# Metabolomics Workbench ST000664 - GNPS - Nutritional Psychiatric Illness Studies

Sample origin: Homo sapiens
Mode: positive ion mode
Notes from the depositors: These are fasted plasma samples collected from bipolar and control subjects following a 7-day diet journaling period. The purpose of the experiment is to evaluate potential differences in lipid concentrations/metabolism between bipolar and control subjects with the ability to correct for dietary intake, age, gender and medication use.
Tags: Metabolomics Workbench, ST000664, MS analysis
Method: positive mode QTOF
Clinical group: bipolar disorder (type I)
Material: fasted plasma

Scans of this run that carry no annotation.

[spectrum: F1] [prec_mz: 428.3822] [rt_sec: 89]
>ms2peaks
59.0631 -- 39
79.0579 -- 7
98.9736 -- 2
100.1121 -- 3
119.0862 -- 7
120.0811 -- 2
133.1036 -- 4
158.9933 -- 4
249.1505 -- 16
263.1210 -- 21
267.1614 -- 100
277.1453 -- 5
285.1737 -- 58
303.1812 -- 8
308.2002 -- 19
325.3298 -- 8
326.2137 -- 14
327.1820 -- 42
345.1884 -- 2
354.2264 -- 4
368.2089 -- 4
383.2229 -- 2
411.2155 -- 22
411.2314 -- 11
411.2808 -- 18
428.3830 -- 61
END

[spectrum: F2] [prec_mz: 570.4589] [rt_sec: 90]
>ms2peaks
86.0997 -- 7
89.0596 -- 4
104.1080 -- 21
125.0036 -- 4
133.0851 -- 7
177.1156 -- 6
184.0726 -- 100
195.0372 -- 8
341.1764 -- 4
371.2277 -- 38
419.1780 -- 3
425.1489 -- 3
511.2116 -- 13
511.2558 -- 4
512.2094 -- 7
552.3291 -- 6
552.3459 -- 31
553.3969 -- 4
553.4235 -- 4
568.5274 -- 14
570.4609 -- 98
END

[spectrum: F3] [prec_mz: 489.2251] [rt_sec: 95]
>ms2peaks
105.0691 -- 100
111.0398 -- 11
119.0465 -- 34
195.0330 -- 80
294.9935 -- 27
369.1631 -- 80
383.1486 -- 61
END

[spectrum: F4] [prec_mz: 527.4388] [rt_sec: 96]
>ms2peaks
59.0618 -- 16
133.0875 -- 1
134.0858 -- 2
177.1146 -- 6
184.0712 -- 2
201.2390 -- 3
239.1459 -- 3
327.2029 -- 22
328.2010 -- 4
363.2121 -- 1
409.1658 -- 1
527.4388 -- 100
END

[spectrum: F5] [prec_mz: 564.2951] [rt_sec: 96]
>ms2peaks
119.0838 -- 22
133.0632 -- 10
195.0458 -- 6
251.1507 -- 2
279.1198 -- 12
413.1883 -- 10
413.2039 -- 8
425.1723 -- 3
547.2702 -- 100
564.2921 -- 27
END

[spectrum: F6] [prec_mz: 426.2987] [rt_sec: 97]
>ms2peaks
55.0611 -- 4
59.0626 -- 16
83.0894 -- 8
83.0986 -- 2
100.1126 -- 59
103.0420 -- 9
111.1354 -- 4
119.0846 -- 26
133.0660 -- 3
207.1039 -- 17
303.2315 -- 5
306.1817 -- 7
327.1864 -- 10
327.1943 -- 2
367.1921 -- 30
391.2353 -- 2
409.3326 -- 18
426.2995 -- 100
END

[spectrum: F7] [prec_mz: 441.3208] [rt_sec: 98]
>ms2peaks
59.0628 -- 33
85.0995 -- 5
89.0575 -- 4
89.0668 -- 4
121.0652 -- 19
133.0877 -- 8
165.0957 -- 17
177.1076 -- 8
195.0415 -- 25
227.1283 -- 7
247.2048 -- 12
261.0242 -- 7
315.1769 -- 59
383.3141 -- 32
388.3277 -- 20
423.2884 -- 3
441.3155 -- 100
END

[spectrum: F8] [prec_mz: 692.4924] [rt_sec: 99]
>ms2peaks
89.0592 -- 1
121.0712 -- 1
133.0855 -- 2
149.0947 -- 1
177.1123 -- 2
184.0724 -- 2
261.2129 -- 1
261.2215 -- 1
287.2350 -- 1
305.2454 -- 3
331.2687 -- 1
414.3248 -- 1
459.2457 -- 2
459.2611 -- 1
480.3199 -- 1
496.3430 -- 2
496.3722 -- 1
497.3424 -- 9
498.3495 -- 15
518.3185 -- 7
529.1654 -- 1
535.3104 -- 2
589.1694 -- 2
632.2533 -- 3
632.2859 -- 1
675.4619 -- 14
690.2611 -- 1
692.4937 -- 100
END

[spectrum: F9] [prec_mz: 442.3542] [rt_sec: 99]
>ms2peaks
59.0596 -- 1
119.0895 -- 6
271.1487 -- 14
291.1538 -- 14
316.1864 -- 5
327.2880 -- 3
369.0466 -- 3
382.1948 -- 7
407.3408 -- 5
425.1331 -- 7
425.2495 -- 4
442.3492 -- 100
END

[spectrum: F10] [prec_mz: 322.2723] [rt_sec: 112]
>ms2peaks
57.0724 -- 7
91.0549 -- 25
262.9892 -- 21
287.1636 -- 7
287.1803 -- 7
304.2242 -- 15
304.2415 -- 15
305.1762 -- 46
305.1949 -- 54
305.2491 -- 100
322.2708 -- 66
END

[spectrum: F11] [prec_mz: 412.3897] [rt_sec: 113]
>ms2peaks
59.0627 -- 88
100.1120 -- 17
149.0295 -- 10
217.0189 -- 95
217.0399 -- 3
218.0195 -- 74
232.9852 -- 18
293.0004 -- 19
335.2834 -- 11
352.0394 -- 34
377.3033 -- 4
412.3913 -- 100
END

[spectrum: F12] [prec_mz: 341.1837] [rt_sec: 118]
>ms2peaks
59.0632 -- 21
77.0409 -- 15
98.9805 -- 17
119.0835 -- 18
151.0471 -- 14
152.0655 -- 93
165.0692 -- 100
167.0934 -- 22
171.0546 -- 29
182.0738 -- 23
229.0375 -- 17
233.0341 -- 34
281.0443 -- 37
END

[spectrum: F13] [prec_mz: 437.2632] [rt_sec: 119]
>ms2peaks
59.0623 -- 17
195.0330 -- 4
256.9621 -- 7
303.1214 -- 2
319.1934 -- 100
337.2052 -- 13
377.1440 -- 5
377.1619 -- 6
377.2481 -- 12
378.2277 -- 3
378.2427 -- 4
379.2218 -- 13
END

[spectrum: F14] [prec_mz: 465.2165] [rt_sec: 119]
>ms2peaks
59.0609 -- 2
119.0872 -- 14
133.1030 -- 7
145.0975 -- 5
149.0460 -- 5
195.0380 -- 4
209.1242 -- 4
220.1252 -- 42
223.1447 -- 15
225.0656 -- 13
235.1464 -- 100
237.1662 -- 27
281.1066 -- 16
281.1200 -- 2
313.1343 -- 3
313.1448 -- 8
331.1436 -- 58
345.2039 -- 8
345.2230 -- 3
405.2104 -- 3
465.2174 -- 24
END

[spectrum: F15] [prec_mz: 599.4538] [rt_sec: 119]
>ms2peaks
319.1937 -- 100
337.2052 -- 14
END

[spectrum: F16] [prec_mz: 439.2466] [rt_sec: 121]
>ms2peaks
319.1938 -- 100
320.2049 -- 5
337.2050 -- 15
379.2164 -- 18
439.2503 -- 9
END

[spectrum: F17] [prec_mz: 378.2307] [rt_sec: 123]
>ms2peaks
256.9668 -- 10
257.9637 -- 10
257.9818 -- 6
267.0074 -- 4
279.0977 -- 19
319.1964 -- 100
337.2254 -- 8
343.3009 -- 10
378.2316 -- 27
END

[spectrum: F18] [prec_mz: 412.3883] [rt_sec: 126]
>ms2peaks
59.0626 -- 80
59.0896 -- 3
100.1123 -- 3
100.1192 -- 2
149.0295 -- 4
217.0214 -- 10
218.0209 -- 9
232.9842 -- 2
293.0057 -- 9
352.0489 -- 5
412.3889 -- 100
END

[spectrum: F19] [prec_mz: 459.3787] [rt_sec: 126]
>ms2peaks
59.0623 -- 100
338.9693 -- 25
371.1816 -- 6
401.0737 -- 33
401.1995 -- 40
402.0905 -- 20
END

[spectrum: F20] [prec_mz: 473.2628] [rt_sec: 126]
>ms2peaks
59.0626 -- 5
59.0728 -- 1
116.9679 -- 3
134.9803 -- 2
195.0378 -- 18
237.0854 -- 7
279.1060 -- 14
473.2617 -- 100
END

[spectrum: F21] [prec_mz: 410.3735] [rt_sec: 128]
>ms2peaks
59.0629 -- 44
113.1329 -- 1
115.0768 -- 1
149.0234 -- 11
167.0348 -- 1
352.3240 -- 1
393.2259 -- 5
393.3175 -- 1
410.3748 -- 100
END

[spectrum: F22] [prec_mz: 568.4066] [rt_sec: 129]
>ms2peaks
59.0623 -- 6
104.1065 -- 2
184.0727 -- 29
327.2879 -- 3
374.2994 -- 8
492.3487 -- 4
509.1852 -- 2
510.3532 -- 100
533.4501 -- 3
568.4080 -- 11
END

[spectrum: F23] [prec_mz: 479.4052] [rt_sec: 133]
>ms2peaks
59.0626 -- 20
195.0348 -- 3
195.0569 -- 2
299.1959 -- 9
317.1880 -- 1
359.2132 -- 7
435.1839 -- 3
444.3217 -- 3
461.3089 -- 3
479.4008 -- 100
END

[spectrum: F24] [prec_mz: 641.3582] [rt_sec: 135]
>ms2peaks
111.0914 -- 84
195.0329 -- 3
195.0457 -- 4
253.1001 -- 3
352.3069 -- 2
371.0610 -- 2
389.0568 -- 2
447.1933 -- 2
447.3422 -- 9
581.3394 -- 7
583.2546 -- 9
605.4062 -- 2
641.3582 -- 100
END

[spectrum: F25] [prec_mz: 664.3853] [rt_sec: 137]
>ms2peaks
105.0699 -- 6
119.0468 -- 3
129.0555 -- 3
134.1187 -- 2
184.0718 -- 10
259.1632 -- 5
265.0997 -- 6
471.2536 -- 3
517.2162 -- 16
527.3207 -- 9
531.2630 -- 6
535.2184 -- 12
535.2473 -- 12
573.2981 -- 4
591.2686 -- 3
591.3009 -- 5
647.3521 -- 100
664.3808 -- 98
END

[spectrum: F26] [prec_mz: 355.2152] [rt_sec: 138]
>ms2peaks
295.1953 -- 100
296.1929 -- 4
313.2065 -- 22
355.2143 -- 14
END

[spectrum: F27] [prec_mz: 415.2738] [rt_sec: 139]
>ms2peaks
119.0848 -- 2
295.1944 -- 100
296.1988 -- 2
313.2061 -- 23
355.2161 -- 22
373.2231 -- 3
415.2783 -- 16
END

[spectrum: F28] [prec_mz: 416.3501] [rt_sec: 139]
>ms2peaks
59.0629 -- 36
295.1956 -- 33
296.1984 -- 100
299.1571 -- 4
313.2060 -- 12
314.2071 -- 16
331.2130 -- 2
332.2239 -- 3
355.2096 -- 3
355.2483 -- 7
356.2161 -- 22
356.2357 -- 9
399.2451 -- 7
399.3261 -- 3
416.3471 -- 46
END

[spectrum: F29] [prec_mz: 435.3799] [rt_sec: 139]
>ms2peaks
59.0625 -- 34
80.9529 -- 1
133.0827 -- 3
195.0373 -- 5
279.2180 -- 6
295.1980 -- 12
313.2068 -- 4
314.9840 -- 8
339.2397 -- 6
377.1995 -- 24
395.1953 -- 4
395.2089 -- 6
417.3307 -- 5
417.3408 -- 8
418.2336 -- 2
418.3418 -- 3
435.3792 -- 100
END

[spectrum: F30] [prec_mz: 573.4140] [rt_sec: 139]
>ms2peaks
98.1045 -- 1
116.9685 -- 2
134.9796 -- 1
195.0356 -- 9
196.0454 -- 1
217.0160 -- 2
256.9679 -- 1
289.1520 -- 1
317.1856 -- 20
453.1868 -- 19
453.2144 -- 1
469.1311 -- 1
471.1861 -- 2
513.2134 -- 4
513.3234 -- 3
513.3416 -- 2
532.1583 -- 1
555.4305 -- 1
573.4166 -- 100
END

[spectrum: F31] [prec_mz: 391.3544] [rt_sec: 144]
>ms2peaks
59.0627 -- 62
71.0884 -- 3
116.9673 -- 10
117.9695 -- 4
121.0309 -- 2
123.1142 -- 3
149.0229 -- 92
167.0337 -- 10
195.0334 -- 18
196.0375 -- 10
197.0409 -- 18
225.0550 -- 3
261.1514 -- 4
279.1563 -- 15
286.2262 -- 2
287.0547 -- 3
295.1914 -- 5
330.9585 -- 4
331.0417 -- 8
337.3298 -- 2
356.2581 -- 5
356.2904 -- 3
373.0600 -- 3
373.2096 -- 2
374.3338 -- 2
391.3528 -- 100
END

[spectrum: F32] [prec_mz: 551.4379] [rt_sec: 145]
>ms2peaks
59.0626 -- 3
119.0854 -- 26
120.0896 -- 10
129.0542 -- 3
133.0646 -- 7
134.0682 -- 3
184.0749 -- 7
195.0351 -- 4
235.1503 -- 4
236.1489 -- 3
237.1631 -- 11
238.1658 -- 9
282.1233 -- 3
295.1946 -- 39
298.1303 -- 2
309.1319 -- 8
310.1376 -- 5
313.2074 -- 11
356.2773 -- 4
400.2229 -- 7
413.3260 -- 3
414.1927 -- 6
471.3753 -- 3
491.1416 -- 6
491.2373 -- 2
516.2720 -- 6
533.4518 -- 4
534.2901 -- 100
END

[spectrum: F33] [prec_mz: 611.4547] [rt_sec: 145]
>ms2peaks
279.2298 -- 17
280.2346 -- 15
295.1919 -- 38
297.2481 -- 9
313.2050 -- 12
315.2590 -- 6
331.2176 -- 4
355.2225 -- 8
355.2639 -- 5
356.0658 -- 7
373.2301 -- 6
403.3517 -- 4
404.3593 -- 17
417.2929 -- 5
420.3715 -- 4
421.3683 -- 4
464.3508 -- 7
524.3870 -- 6
540.4474 -- 10
551.1617 -- 7
551.2483 -- 5
551.4404 -- 41
558.4366 -- 4
558.4638 -- 29
569.4427 -- 5
576.4680 -- 100
593.4769 -- 8
594.4767 -- 68
END

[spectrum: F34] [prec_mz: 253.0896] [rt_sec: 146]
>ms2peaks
59.0624 -- 36
88.9376 -- 3
114.9536 -- 3
116.9681 -- 65
134.9791 -- 6
195.0358 -- 100
253.0887 -- 12
END

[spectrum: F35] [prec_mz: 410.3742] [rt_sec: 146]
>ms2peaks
57.0712 -- 2
59.0622 -- 55
71.0853 -- 2
113.1313 -- 3
115.0754 -- 4
149.0235 -- 44
167.0343 -- 7
261.1499 -- 3
279.1560 -- 8
328.2189 -- 3
393.2249 -- 31
393.2797 -- 2
393.3389 -- 6
410.3742 -- 100
END

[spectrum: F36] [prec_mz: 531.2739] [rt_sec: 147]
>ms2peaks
111.0417 -- 1
119.0856 -- 46
133.0653 -- 11
133.0970 -- 1
135.0789 -- 1
195.0396 -- 1
235.1482 -- 3
237.1621 -- 1
243.1077 -- 2
245.1156 -- 2
261.1107 -- 3
263.1260 -- 5
279.0954 -- 1
307.1180 -- 4
337.1397 -- 1
337.2263 -- 1
337.2466 -- 1
397.1963 -- 7
397.2187 -- 1
401.1924 -- 1
411.1849 -- 8
472.3149 -- 5
531.2738 -- 100
END

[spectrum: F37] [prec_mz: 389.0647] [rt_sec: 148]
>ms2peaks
116.9679 -- 34
134.9784 -- 4
152.9896 -- 3
195.0362 -- 100
329.0109 -- 2
371.0551 -- 19
389.0661 -- 7
END

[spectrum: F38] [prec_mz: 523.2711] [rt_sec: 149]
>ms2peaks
59.0632 -- 15
177.1708 -- 3
184.0723 -- 12
195.0388 -- 8
331.1431 -- 5
389.3629 -- 3
403.2135 -- 86
404.2189 -- 5
421.2176 -- 14
463.2230 -- 16
463.2446 -- 4
463.2728 -- 7
479.6827 -- 7
481.2357 -- 4
505.4120 -- 7
523.2708 -- 100
END

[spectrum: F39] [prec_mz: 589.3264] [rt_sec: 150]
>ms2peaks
59.0628 -- 13
306.2509 -- 1
307.0220 -- 1
307.2520 -- 1
395.0746 -- 1
531.2882 -- 1
546.3481 -- 2
547.3781 -- 1
589.3265 -- 100
END

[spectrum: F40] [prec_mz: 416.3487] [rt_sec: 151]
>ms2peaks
59.0625 -- 73
199.0801 -- 2
283.2658 -- 2
297.2736 -- 8
299.1589 -- 2
399.2202 -- 4
399.2473 -- 4
399.2675 -- 2
399.3491 -- 6
416.3510 -- 100
END

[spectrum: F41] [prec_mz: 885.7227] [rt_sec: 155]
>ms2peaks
321.2097 -- 45
339.2200 -- 10
603.4639 -- 100
885.7208 -- 24
END

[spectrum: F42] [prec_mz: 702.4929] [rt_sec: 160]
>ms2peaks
660.2897 -- 12
661.2889 -- 100
702.4891 -- 33
END

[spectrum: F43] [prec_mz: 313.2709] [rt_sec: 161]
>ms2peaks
55.0574 -- 2
57.0331 -- 2
57.0715 -- 4
59.0659 -- 1
65.0408 -- 1
67.0557 -- 1
81.0720 -- 2
85.1088 -- 1
91.0565 -- 26
95.0856 -- 3
118.0885 -- 1
149.0237 -- 37
205.0881 -- 6
239.2410 -- 4
313.2756 -- 100
END

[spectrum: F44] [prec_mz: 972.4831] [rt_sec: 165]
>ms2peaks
525.1782 -- 2
581.2410 -- 15
637.3032 -- 100
654.3292 -- 24
972.4803 -- 17
END

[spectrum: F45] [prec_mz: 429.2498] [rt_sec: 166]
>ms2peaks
295.1947 -- 100
309.2134 -- 2
313.2060 -- 20
369.2303 -- 13
411.3486 -- 3
429.2519 -- 89
END

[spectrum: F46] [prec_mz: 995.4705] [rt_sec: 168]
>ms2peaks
581.2432 -- 49
637.3039 -- 100
638.3060 -- 26
654.3328 -- 8
655.3585 -- 10
659.2868 -- 89
695.3589 -- 69
695.4030 -- 4
995.4726 -- 37
END

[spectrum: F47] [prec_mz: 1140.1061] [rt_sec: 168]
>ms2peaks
581.2437 -- 4
637.3010 -- 75
638.2968 -- 10
638.3243 -- 3
654.3314 -- 29
655.3236 -- 2
659.2824 -- 28
659.3040 -- 6
809.6175 -- 6
966.4551 -- 8
973.9813 -- 4
974.9600 -- 100
975.0104 -- 3
975.4609 -- 11
1079.2004 -- 2
1140.0911 -- 7
END

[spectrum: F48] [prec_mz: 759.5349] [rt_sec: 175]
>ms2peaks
184.0738 -- 8
295.1954 -- 12
313.2054 -- 4
369.2260 -- 8
371.0612 -- 1
387.2389 -- 5
429.1860 -- 2
429.2499 -- 55
607.4670 -- 4
625.4623 -- 6
699.5080 -- 21
759.5461 -- 100
END

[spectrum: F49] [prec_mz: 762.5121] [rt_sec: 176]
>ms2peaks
125.1092 -- 2
184.0718 -- 4
295.1932 -- 16
313.2029 -- 2
369.2310 -- 6
387.2416 -- 1
432.2265 -- 60
450.2294 -- 3
626.4585 -- 2
658.3318 -- 2
699.5075 -- 5
700.5203 -- 11
702.3148 -- 1
726.5286 -- 1
726.5609 -- 2
762.5031 -- 100
END

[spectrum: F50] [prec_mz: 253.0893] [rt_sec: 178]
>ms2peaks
59.0625 -- 44
88.9376 -- 2
114.9523 -- 2
116.9680 -- 67
134.9781 -- 6
152.9891 -- 3
195.0359 -- 100
253.0896 -- 11
END

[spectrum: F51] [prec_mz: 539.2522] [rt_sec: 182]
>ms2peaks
104.1083 -- 7
107.0486 -- 4
125.0024 -- 2
129.0695 -- 2
131.0842 -- 5
133.0662 -- 3
144.0588 -- 3
159.0801 -- 29
175.0161 -- 9
184.0741 -- 23
185.0754 -- 7
231.0779 -- 6
253.1243 -- 4
283.0421 -- 2
403.2084 -- 2
405.2074 -- 1
462.3213 -- 2
477.2445 -- 4
477.2582 -- 3
479.2108 -- 3
479.2401 -- 3
480.2800 -- 3
483.1875 -- 12
521.3836 -- 12
521.4208 -- 1
522.1198 -- 2
522.4218 -- 7
539.2546 -- 100
END
